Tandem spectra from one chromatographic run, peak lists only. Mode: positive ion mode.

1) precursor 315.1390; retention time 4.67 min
123.0447   1574
149.0605   1526
151.0760   754
179.0713   10000
180.0739   1129
193.0869   9863
194.0897   1270
205.0864   1349

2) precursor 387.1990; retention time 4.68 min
123.0452   2668
149.0258   729
149.0594   2185
167.0730   587
177.0892   1965
179.0716   868
193.0868   1249
207.0986   4202
251.1278   10000
252.1306   1399
265.1446   2673
266.1481   406
277.1428   535
283.1515   2026
303.1268   537
315.1225   6865
316.1298   1149

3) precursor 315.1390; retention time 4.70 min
123.0446   1583
149.0607   1199
151.0766   757
177.0886   3409
179.0353   634
179.0710   8235
180.0718   697
193.0867   10000
194.0894   1050
205.0866   1072
207.0999   1587
234.9049   445
299.0596   478
300.0645   1362

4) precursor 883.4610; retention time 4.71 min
141.0186   1432
159.0291   1555
177.0402   1111
189.1639   586
247.1690   544
317.0518   1087
335.0608   421
353.0702   655
395.2956   659
407.3294   856
435.3247   4702
436.3276   1580
453.3359   10000
454.3384   2998
455.3434   633
495.3462   1274
513.3563   846
611.3560   611

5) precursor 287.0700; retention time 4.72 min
69.0684   648
99.0812   580
109.0646   680
112.9899   786
117.0359   1388
119.0841   863
123.0475   557
127.0777   583
137.0234   1283
139.0390   1969
145.0307   2267
147.0453   10000
149.0535   846
163.0753   4621
177.0556   7984
177.0907   1080
178.0637   877
187.1103   774
189.0233   979
203.0012   8640
203.9957   921
204.0091   987
221.0157   1132
229.1384   660
233.0145   6260
247.0244   740
249.0525   1614
277.0353   1541

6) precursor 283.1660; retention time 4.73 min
163.0749   469
175.0035   541
177.0888   10000
178.0907   855
203.0366   911
207.1003   1547
253.1393   427

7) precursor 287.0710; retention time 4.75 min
118.9000   1418
121.0302   1968
123.0440   1792
127.0724   1260
137.0206   2269
137.0604   4804
139.0398   5642
143.0845   1369
145.1009   1396
147.0458   3275
151.0340   1199
151.0789   2077
159.1188   1483
161.0590   1089
163.0751   2192
175.0058   8267
177.0562   2011
184.0146   2846
189.0220   1089
203.0025   3815
203.0367   10000
204.0644   1286
211.0240   3454
212.0419   2792
233.0129   3638
269.0844   2615
273.1675   1186
273.1900   1975

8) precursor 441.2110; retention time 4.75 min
367.1180   10000
368.1211   2366
369.1301   996
423.1808   5020
424.1833   1597

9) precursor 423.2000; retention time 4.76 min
367.1178   10000
368.1209   2290
369.1252   461

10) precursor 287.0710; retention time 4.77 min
121.0300   1498
121.1002   1972
123.0408   1375
127.0728   1342
137.0224   3703
137.0619   7974
139.0390   6089
149.0554   1402
151.0416   1606
163.0744   1677
165.0546   1546
173.1335   1725
176.0131   2911
195.0411   1629
201.0869   1737
203.0346   1995
204.0461   3744
204.0571   1412
213.0652   1677
213.1304   1617
216.9808   1785
223.0719   1828
227.0322   3219
241.0870   1651
249.0510   1966
254.0576   2183
259.0485   1569
269.0792   10000

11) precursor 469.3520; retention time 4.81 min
123.0798   686
135.1183   896
159.1159   839
175.1490   894
189.1272   875
189.1644   865
215.1405   760
217.1607   902
233.1556   1171
235.1703   698
266.0553   1048
269.0797   1256
335.0282   1584
348.9998   1374
363.1209   991
393.2645   954
405.3170   786
423.3268   3024
432.1933   2405
433.3134   1281
435.1764   731
439.3211   4003
440.3147   937
450.3322   1163
451.3181   10000
452.3298   2703
453.1654   1469
453.1874   881

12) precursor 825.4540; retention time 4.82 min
141.0195   539
163.0605   789
411.2925   610
439.3207   1164
451.3203   5044
452.3164   610
452.3353   426
453.3370   1962
454.3385   4290
455.3492   2218
469.3318   10000
470.3333   3447
471.3423   730
472.3471   410
487.3459   1637
488.3481   797
627.3591   560
628.3560   503
645.3591   792
648.3790   440
663.3818   513

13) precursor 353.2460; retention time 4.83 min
137.0287   1151
137.0603   4446
149.0224   1497
151.0386   1484
153.0201   8279
153.0552   2576
189.0963   1340
191.1066   1371
205.0888   2486
219.0667   964
219.0986   2469
221.0807   1624
227.0710   3317
231.0674   890
281.0494   1028
295.0638   1917
297.0791   1447
299.0573   10000
299.0910   1051
300.0566   1410
307.1026   1125
311.0540   915
325.1067   1202
335.0907   4109
336.0963   1489
337.1078   7524
338.1126   1961
339.1203   3212

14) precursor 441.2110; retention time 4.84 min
177.0564   537
311.0547   10000
312.0584   1808
367.1179   3329
368.1191   875
369.1331   4650
370.1356   828
385.1280   8606
386.1313   2038
387.1425   681
423.1806   1166
424.1867   445
425.1960   1103

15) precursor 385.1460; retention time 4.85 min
311.0551   1076
367.1181   10000
368.1210   2377
369.1244   450

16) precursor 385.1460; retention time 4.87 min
311.0553   1015
367.1176   10000
368.1203   2308

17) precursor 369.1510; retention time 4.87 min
165.0553   9129
166.0587   878
167.0350   1883
177.0916   764
189.0911   1607
191.1062   832
193.0502   10000
194.0533   1214
203.1063   1199
205.0865   3042
206.0893   413
351.1230   523

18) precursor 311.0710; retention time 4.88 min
147.0420   617
175.0048   633
179.0716   549
191.0717   565
203.0312   490
211.0717   670
227.0705   431
239.0744   646
253.0451   2459
253.0561   1058
255.0473   419
255.0654   921
264.2052   779
265.0519   437
267.0611   442
268.0388   523
274.1865   913
275.1991   452
281.0442   3990
282.0485   1195
283.0601   4918
283.0937   797
284.0620   1198
292.2073   565
293.0524   414
296.0334   10000
297.0387   2009
297.0749   489

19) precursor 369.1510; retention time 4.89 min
153.0547   750
165.0558   8811
166.0578   760
167.0342   2330
177.0920   930
189.0919   1711
191.1078   926
193.0501   10000
194.0545   1269
203.1086   822
205.0861   3222
206.0906   562
299.0482   408
351.1212   873

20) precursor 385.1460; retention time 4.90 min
149.0609   570
161.0609   678
175.0760   1804
179.0689   408
231.1389   981
299.0950   1075
311.0541   1331
313.1078   790
331.1179   1600
367.1183   10000
368.1215   2710
369.1268   696

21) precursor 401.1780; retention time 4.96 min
153.0522   518
167.0675   408
221.1212   529
250.1045   504
271.0943   401
282.1628   1079
299.0902   2304
309.0814   408
310.1394   610
313.0695   818
313.1039   551
327.0860   10000
328.0896   3216
329.0996   1008
331.1118   433
345.0349   433
369.0696   585
383.1044   772
383.1301   441
383.1506   693
383.1752   530
384.1479   729
385.1154   432

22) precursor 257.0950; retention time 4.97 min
68.9924   428
118.9269   476
123.0464   542
136.9316   10000
137.0243   5285
147.0462   3031
148.0506   483
166.0807   483
177.9580   549
211.0783   856
239.0678   1048
240.0708   475
242.0602   922

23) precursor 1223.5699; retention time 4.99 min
407.3298   446
453.3362   2213
454.3387   803
471.3455   478
579.3680   5020
580.3711   1930
581.3766   406
597.3782   3611
598.3818   1417
853.4515   10000
854.4546   5752
855.4570   1583
871.4610   2566
872.4657   1593
873.4670   449

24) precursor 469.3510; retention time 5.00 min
95.0830   971
109.1005   981
135.1154   798
149.1336   864
173.1325   901
175.1491   2411
177.1669   803
189.1645   2597
205.1565   1267
214.9859   1122
217.1621   2292
233.1572   1241
235.1701   8273
236.1713   1712
245.1532   1220
275.0102   832
349.0087   2480
399.1095   829
405.3165   901
423.3258   2837
431.1829   3816
431.6877   1810
439.3208   3182
440.3237   1614
451.3203   10000
452.3233   3188
453.3359   6175
454.3373   1904

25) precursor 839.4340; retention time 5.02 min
141.0193   1141
159.0292   1444
177.0404   1102
189.1642   450
237.1486   1865
277.1797   482
317.0507   1036
335.0637   668
353.0724   661
407.3277   549
413.3058   1304
435.3253   1425
436.3308   428
441.3356   2971
442.3383   790
451.3176   605
453.3362   8721
454.3398   2289
469.3311   6655
470.3339   1920
471.3468   10000
472.3493   2419
487.3409   2812
488.3428   1042
578.3344   894
578.8403   517
629.3676   712
647.3763   546

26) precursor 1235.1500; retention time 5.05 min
453.3366   10000
454.3398   3293
455.3421   602
471.3464   1671
472.3505   547
647.3790   2905
648.3820   1205
823.4103   712

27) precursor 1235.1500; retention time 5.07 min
453.3367   10000
454.3387   3545
455.3391   611
471.3459   1827
472.3497   665
647.3787   2854
648.3826   986
823.4104   729
824.4117   404

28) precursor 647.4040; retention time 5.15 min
453.3364   10000
454.3404   3508
455.3409   646

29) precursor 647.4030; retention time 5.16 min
453.3363   10000
454.3399   3501
455.3412   589

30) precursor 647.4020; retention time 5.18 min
453.3367   10000
454.3402   3582
455.3453   654

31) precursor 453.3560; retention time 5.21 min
95.0870   1638
123.1170   2300
135.1173   1631
149.1335   1966
175.1474   2887
177.1634   2061
189.1644   5212
191.1809   4223
201.1628   1836
217.1592   3110
219.1761   2552
231.1744   2094
235.1704   5697
245.1578   2915
349.0087   1733
379.1180   2401
389.3188   1753
407.3316   7499
408.3359   1628
409.3459   1942
413.2638   1759
421.1640   5433
435.3270   10000
436.3217   1545
436.3421   2293
437.1602   3752
437.3433   4694
439.1797   2377

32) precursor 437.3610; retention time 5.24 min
95.0855   1017
119.0859   536
149.1311   696
151.1475   875
159.0556   499
161.1323   516
163.1486   1029
187.1502   606
189.1644   1001
191.1813   735
201.1665   819
203.1804   1816
217.1955   1966
231.2139   507
247.1699   1042
269.2283   518
273.1839   782
285.1835   923
287.1995   962
299.2043   840
309.0822   614
367.1178   10000
368.1198   1955
383.1153   840
385.1259   2123
421.1636   2089
422.1714   639
423.1817   1288

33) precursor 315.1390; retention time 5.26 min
123.0448   1619
149.0602   1414
151.0759   764
179.0710   9670
180.0741   1049
193.0867   10000
194.0899   1247
205.0862   1213

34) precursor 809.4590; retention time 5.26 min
439.3574   10000
440.3609   3298
441.3640   584
457.3673   528
633.3987   1353
634.4022   558

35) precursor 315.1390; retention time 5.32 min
123.0446   1603
149.0603   1486
151.0759   570
179.0712   10000
180.0751   1166
193.0865   9297
194.0892   1410
205.0852   1033

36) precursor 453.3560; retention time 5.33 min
95.0853   776
135.1171   753
147.1172   659
149.1322   758
161.1324   651
173.1333   831
175.1477   991
177.1651   1049
189.1633   1948
191.1795   10000
192.1825   1312
201.1630   3312
203.1799   2419
217.1585   792
217.1959   1642
219.1751   977
233.1552   1112
235.1704   2624
237.1489   1144
247.1692   4339
248.1738   957
265.1791   765
407.3308   2007
435.3238   3779
436.3276   1502
437.1591   1254
437.3398   2656
438.3415   1012

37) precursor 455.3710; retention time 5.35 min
95.0854   630
119.0857   515
121.1015   479
135.1179   575
139.0751   456
147.1178   506
159.1177   442
173.1325   804
177.1626   417
187.1475   588
189.1645   750
191.1801   10000
192.1826   1667
201.1638   3293
202.1676   631
203.1800   2720
205.1946   651
217.1949   1545
219.1747   1027
229.1587   540
233.1539   1198
237.1495   454
247.1693   4565
248.1731   1129
265.1786   964
437.1600   489
437.3402   2659
438.3427   827

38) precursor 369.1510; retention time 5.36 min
153.0555   680
169.0503   1354
175.0396   1670
189.0913   1631
193.0504   1772
199.0756   1083
205.0862   1513
213.0912   7652
214.0970   2701
215.1060   1968
231.1025   784
297.0748   512
313.0707   10000
314.0730   1963
315.0859   4018
316.0914   681
329.1369   1353

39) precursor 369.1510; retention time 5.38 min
141.0554   540
153.0550   765
165.0546   525
169.0513   582
175.0393   3147
189.0917   571
193.0497   889
199.0745   456
205.0861   515
213.0916   2395
214.0965   851
215.1055   681
287.0909   440
297.0762   837
313.0701   10000
314.0732   1902
315.0863   7535
316.0894   1300
329.1365   441
353.1374   443

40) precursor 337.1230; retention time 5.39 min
203.0705   2355
283.0606   10000
284.0629   1578
295.0591   2966
296.0625   486
309.1114   573
319.0971   461

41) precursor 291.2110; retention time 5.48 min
81.0709   1363
91.0546   705
93.0709   795
97.1019   818
105.0719   817
107.0853   734
109.0644   1655
119.0861   2681
121.1008   755
125.0970   1343
131.0862   1811
135.0811   5492
145.1013   2913
147.0813   2419
149.0955   1060
157.1010   1452
159.0795   759
159.1167   1136
161.0964   1275
171.1166   951
185.1334   697
217.1596   2806
218.1610   726
227.1817   732
249.1474   2274
255.1746   944
273.1845   10000
274.1886   2123

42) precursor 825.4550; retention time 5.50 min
85.0288   532
141.0189   2374
159.0295   2671
177.0396   2194
189.1640   787
193.1593   490
207.1749   770
235.1704   627
249.1848   554
261.0607   456
261.1856   673
317.0507   1794
329.2482   612
335.0618   1103
353.0716   1333
397.3110   1525
398.3146   449
409.3460   2273
410.3492   792
437.3419   9688
438.3444   3298
439.3492   627
455.3523   10000
456.3558   3501
457.3597   587
613.3738   1145
614.3762   517

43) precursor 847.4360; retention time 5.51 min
495.3456   1083
671.3766   10000
672.3777   4437

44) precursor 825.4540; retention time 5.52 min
85.0287   500
141.0189   2288
149.1331   415
159.0291   2883
177.0396   2014
189.1632   905
207.1741   797
235.1707   565
249.1846   433
261.0602   544
261.1843   671
317.0493   1686
329.2475   622
335.0614   1072
353.0716   1460
397.3091   1415
409.3458   2174
410.3492   849
437.3412   9614
438.3446   3206
439.3466   606
453.3364   542
454.3402   1135
455.3518   10000
456.3560   3140
457.3577   658
613.3718   1160
614.3750   464

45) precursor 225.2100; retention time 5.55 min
83.0854   1422
93.0704   537
100.1126   10000
101.1155   832
121.0650   496
143.1185   3361
165.0554   1273

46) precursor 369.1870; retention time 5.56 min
123.0445   3433
137.0607   795
149.0579   908
153.0553   7066
165.0549   1368
179.0356   1083
179.0714   1030
189.0939   612
201.0916   1760
203.1069   5074
204.1104   1099
205.0851   1064
215.1030   1360
233.1171   10000
234.1218   1422
247.1340   5919
248.1381   762
301.1082   1006
313.0699   6578
314.0770   1014
315.0816   665
327.1228   1575
338.1523   8747
339.1574   2723
341.1342   769
351.1190   1065
353.1021   3064
353.1359   605

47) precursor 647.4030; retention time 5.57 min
453.3368   10000
454.3402   3296
455.3450   603
471.3482   407

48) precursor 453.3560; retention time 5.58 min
107.0834   936
123.1184   1492
149.1312   1310
189.0934   1388
189.1635   1799
191.1847   955
217.1626   927
235.1693   1136
241.1919   1086
257.1884   1012
365.1005   1117
377.1042   3647
378.1062   1025
379.1158   1004
381.1378   5406
383.1182   1277
390.3235   1356
407.3281   5705
408.3346   1342
413.2628   1104
435.1812   1441
435.3242   5138
436.3184   1297
437.1603   7763
437.1965   10000
437.3440   1901
438.1622   1474
438.1978   4585

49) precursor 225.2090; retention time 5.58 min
79.0540   510
83.0858   1435
93.0704   3370
94.0747   499
99.9690   432
100.1127   9893
101.1166   628
101.9507   1611
109.1026   480
119.0467   426
121.0654   2380
143.1177   3083
165.0562   10000
166.0619   1072
167.0077   883

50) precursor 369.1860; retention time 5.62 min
123.0457   4580
153.0560   3138
189.0946   1739
191.1055   1108
201.0912   3932
203.1061   1408
205.0862   1007
207.1017   1393
215.1066   1172
233.1177   5870
234.1223   1134
247.1312   3645
284.2381   3549
295.0633   4044
299.0894   1751
301.1060   1027
311.1289   3232
313.0683   2295
324.0971   1521
327.1211   1508
338.1514   8355
339.1212   9747
339.1574   1623
340.1283   2491
351.1233   10000
352.1265   3526
353.1379   5594
354.1443   2012

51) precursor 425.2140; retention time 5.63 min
149.0235   3259
151.0400   3496
163.0399   1432
173.0960   1469
177.0914   773
187.0749   1042
189.0908   4211
191.0356   1284
191.0703   834
191.1070   10000
203.0710   4646
205.0869   2798
221.0817   1744
231.1037   917
247.0976   2322
259.1328   1343
295.0599   2969
299.0923   1543
305.1193   957
337.1453   791
351.1227   7573
352.1266   1576
361.1769   1182
369.1311   3218
379.1895   1194
389.1761   907
407.1856   5415
408.1874   1688

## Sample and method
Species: Camellia sinensis
Sample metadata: material: green tea
Study: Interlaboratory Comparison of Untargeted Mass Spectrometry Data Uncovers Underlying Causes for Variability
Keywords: natural products, green tea, comparison
